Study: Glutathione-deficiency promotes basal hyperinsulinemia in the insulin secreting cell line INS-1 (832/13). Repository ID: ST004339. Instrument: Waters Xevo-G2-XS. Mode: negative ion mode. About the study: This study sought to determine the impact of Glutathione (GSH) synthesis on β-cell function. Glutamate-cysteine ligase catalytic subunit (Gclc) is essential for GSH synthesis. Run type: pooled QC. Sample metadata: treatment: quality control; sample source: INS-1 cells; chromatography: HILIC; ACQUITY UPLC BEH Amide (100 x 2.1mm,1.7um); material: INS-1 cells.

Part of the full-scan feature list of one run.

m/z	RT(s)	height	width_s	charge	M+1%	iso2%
254.908	6	2.5e4	3	-	-	-
274.879	6	6.6e3	20	-	-	-
265.149	7	1.3e4	3	-	-	-
258.958	9	7.7e3	20	1	16	-
265.146	9	1.3e4	19	-	-	-
305.081	13	9.3e3	4	1	21	-
254.905	13	2.5e4	18	-	-	-
221.028	14	9.1e3	3	-	-	-
269.246	14	7.3e3	2	-	-	-
269.249	16	7.0e3	7	1	20	-
267.063	18	6.1e3	4	-	-	-
221.031	18	9.2e3	6	-	-	-
282.251	19	1.0e4	4	-	-	-
337.235	19	8.6e3	19	1	29	-
412.521	20	7.9e3	2	2	49	-
666.060	21	3.3e4	2	1	43	12
498.928	21	1.9e4	2	-	-	-
282.254	21	9.2e3	3	-	-	-
399.138	21	2.7e4	1	-	-	-
358.166	21	1.4e4	1	1	18	-
385.139	21	1.1e4	2	-	-	-
269.246	21	6.6e3	2	-	-	-
98.948	21	4.4e4	1	-	-	-
433.141	21	1.6e4	1	-	-	-
100.945	21	1.4e4	2	-	-	-
267.067	21	6.6e3	5	-	-	-
489.275	22	8.2e4	1	1	24	-
441.203	22	6.5e4	1	1	23	-
231.032	22	3.4e4	1	-	-	-
757.391	22	2.6e4	2	1	42	-
254.908	22	2.3e4	2	-	-	-
283.111	22	2.0e4	2	-	-	-
341.179	22	1.9e4	2	1	17	-
428.205	22	1.7e4	1	1	30	-
509.329	22	1.2e4	2	1	37	-
229.017	22	7.3e3	1	-	-	-
478.200	22	3.5e4	2	1	25	-
155.142	22	1.4e4	2	-	-	-
217.016	22	9.6e3	2	-	-	-
465.339	22	7.6e3	2	-	-	-
324.973	23	5.1e4	1	-	-	-
203.001	23	2.0e4	2	-	-	-
168.988	23	1.8e4	2	-	-	-
347.316	23	7.6e4	1	-	-	-
433.216	23	5.7e4	2	1	22	-
369.329	23	3.6e4	1	-	-	-
377.274	23	2.6e4	2	-	-	-
412.967	23	1.8e4	1	-	-	-
518.267	23	8.0e3	2	1	43	-
455.189	23	7.2e3	2	1	30	-
413.163	23	6.4e3	2	-	-	-
349.240	23	9.4e4	1	1	15	-
226.018	23	7.3e4	2	-	-	-
227.001	23	5.3e4	2	-	-	-
377.071	23	3.8e4	2	-	-	-
335.225	23	3.6e4	2	1	18	-
222.076	23	2.9e4	2	-	-	-
377.270	23	2.6e4	3	-	-	-
503.228	23	2.0e4	1	-	-	-
238.072	23	1.6e4	2	-	-	-
477.290	23	1.5e4	3	-	-	-
865.445	23	1.3e4	1	-	-	-
201.021	23	1.1e4	2	-	-	-
1165.692	23	9.9e3	1	1	72	27
147.044	23	8.3e3	1	-	-	-
365.237	24	9.1e4	1	1	16	-
307.516	24	7.1e4	2	-	-	-
187.255	24	6.1e4	1	-	-	-
107.049	24	5.4e4	2	1	8	-
351.562	24	3.8e4	1	-	-	-
534.264	24	3.5e4	2	1	27	-
361.166	24	9.7e3	2	-	-	-
269.249	24	9.7e3	3	-	-	-
609.347	24	9.6e3	1	-	-	-
462.204	24	9.2e3	2	-	-	-
224.055	24	8.2e3	2	-	-	-
653.374	24	7.1e3	1	-	-	-
751.415	24	7.0e3	1	-	-	-
623.363	24	6.6e3	1	-	-	-
324.193	24	3.6e4	2	-	-	-
404.219	24	3.1e4	2	1	25	-
410.268	24	1.9e4	1	-	-	-
79.956	24	1.4e4	2	-	-	-
709.362	24	1.4e4	1	-	-	-
781.473	24	1.2e4	1	-	-	-
497.292	24	1.1e4	1	1	33	-
625.343	24	1.0e4	1	-	-	-
909.521	24	9.4e3	1	-	-	-
505.295	24	8.4e3	2	-	-	-
567.303	24	6.4e3	1	-	-	-
95.950	24	6.3e3	2	-	-	-
251.422	24	6.8e4	1	-	-	-
753.443	24	2.6e4	1	1	44	-
533.292	24	2.2e4	2	-	-	-
547.305	24	1.7e4	2	1	34	-
553.284	24	1.6e4	1	1	29	-
277.148	24	1.4e4	1	-	-	-
449.294	24	1.3e4	2	-	-	-
953.602	24	1.1e4	1	1	66	-
669.370	24	1.1e4	2	-	-	-
